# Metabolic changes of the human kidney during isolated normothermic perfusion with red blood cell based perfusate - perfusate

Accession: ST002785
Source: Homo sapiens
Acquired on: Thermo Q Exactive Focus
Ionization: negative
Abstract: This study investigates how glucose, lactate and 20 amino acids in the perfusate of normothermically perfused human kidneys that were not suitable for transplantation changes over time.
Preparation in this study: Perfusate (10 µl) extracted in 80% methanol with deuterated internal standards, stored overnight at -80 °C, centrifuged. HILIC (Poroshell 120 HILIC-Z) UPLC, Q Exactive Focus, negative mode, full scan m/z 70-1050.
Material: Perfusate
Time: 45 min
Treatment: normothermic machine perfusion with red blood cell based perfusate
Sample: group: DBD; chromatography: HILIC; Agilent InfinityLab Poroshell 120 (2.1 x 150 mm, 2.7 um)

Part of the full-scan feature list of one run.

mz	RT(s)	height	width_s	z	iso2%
89.047	365	1.4e5	8	-	-
89.001	365	9.7e4	4	-	-
155.874	365	4.9e4	68	-	-
136.041	366	5.9e4	71	-	-
89.047	366	1.1e5	10	-	-
89.002	368	1.2e5	4	-	-
92.011	368	6.7e4	4	-	-
92.058	369	6.0e4	11	-	-
89.002	370	9.8e4	13	-	-
92.011	370	5.7e4	3	-	-
142.051	372	6.9e4	40	-	-
132.012	373	1.7e5	43	-	-
330.919	375	4.1e4	79	-	-
89.001	376	8.1e4	7	-	-
92.011	382	5.0e4	5	-	-
89.047	384	7.9e4	5	-	-
132.027	384	3.5e4	58	-	-
89.047	387	5.9e4	2	-	-
125.900	388	3.4e4	5	-	-
89.002	390	7.0e4	5	-	-
129.017	391	6.8e4	124	-	-
127.001	392	1.1e5	42	-	-
196.082	392	4.0e4	42	-	-
263.103	394	7.6e4	39	-	-
204.067	395	3.0e5	46	-	-
151.040	396	5.6e4	40	-	-
125.900	396	3.4e4	4	-	-
200.061	398	1.4e5	46	-	-
203.071	398	7.2e4	43	-	-
202.061	400	6.6e4	43	-	-
215.054	402	5.0e4	35	-	-
89.002	403	4.4e4	3	-	-
185.043	403	1.1e5	37	-	-
89.047	403	4.4e4	18	-	-
238.913	404	3.9e4	96	-	-
104.043	405	2.8e5	39	1	-
89.002	405	4.9e4	5	-	-
218.876	406	6.6e4	82	-	-
105.047	407	8.7e4	33	-	-
215.073	408	4.5e4	27	-	-
289.123	410	4.0e4	25	-	-
216.880	410	1.3e5	94	-	-
89.002	412	4.3e4	11	-	-
245.895	417	1.2e5	62	-	-
89.047	419	3.6e4	21	-	-
243.899	419	3.0e5	73	-	-
89.002	424	3.4e4	29	-	-
140.986	436	8.0e4	105	-	-
161.935	437	4.5e4	127	-	-
277.073	448	8.4e4	52	-	-
194.046	448	4.9e4	21	-	-
147.005	448	4.4e4	148	-	-
283.093	450	2.1e5	56	-	-
286.103	450	1.1e5	53	-	-
280.083	450	5.8e4	50	-	-
151.022	450	4.8e4	62	-	-
107.016	453	4.4e4	78	-	-
332.084	454	9.2e4	75	-	-
165.837	454	1.6e5	49	-	-
310.997	455	3.7e4	37	-	-
388.975	458	4.0e4	27	-	-
130.051	458	3.4e4	28	-	-
246.991	459	1.2e5	25	-	-
225.061	459	9.6e4	43	-	-
209.067	459	5.7e4	61	-	-
127.001	461	2.3e5	71	-	-
105.017	462	1.1e5	96	-	-
288.053	463	3.6e4	46	-	-
231.081	463	2.5e5	36	-	-
325.026	464	4.3e4	35	-	-
217.878	464	3.4e4	42	-	-
352.045	466	5.0e4	45	-	-
287.081	466	3.4e4	35	-	-
218.043	467	3.1e5	43	-	-
278.981	467	2.1e5	59	-	-
245.043	467	1.4e5	37	-	-
270.092	467	1.1e5	33	-	-
286.001	467	6.4e4	54	-	-
247.040	467	4.8e4	27	-	-
163.840	467	1.7e5	49	-	-
371.159	467	1.6e5	38	-	-
272.062	467	1.1e5	43	-	-
187.080	467	5.9e4	52	-	-
104.021	467	5.8e4	91	-	-
283.029	467	5.0e4	44	-	-
243.090	467	4.1e4	44	-	-
217.040	467	2.0e5	45	-	-
240.080	468	1.7e5	52	-	-
241.084	468	1.3e5	51	-	-
220.040	468	9.7e4	44	-	-
281.991	468	5.0e4	43	-	-
247.101	468	4.6e4	53	-	-
214.047	468	4.1e4	234	-	-
376.134	468	4.0e4	26	-	-
164.055	468	3.8e4	45	-	-
379.145	469	2.6e5	37	-	-
224.073	469	2.2e5	43	1	-
373.125	469	1.8e5	32	1	10
289.050	469	1.2e5	53	-	-
190.859	469	9.7e4	39	-	-
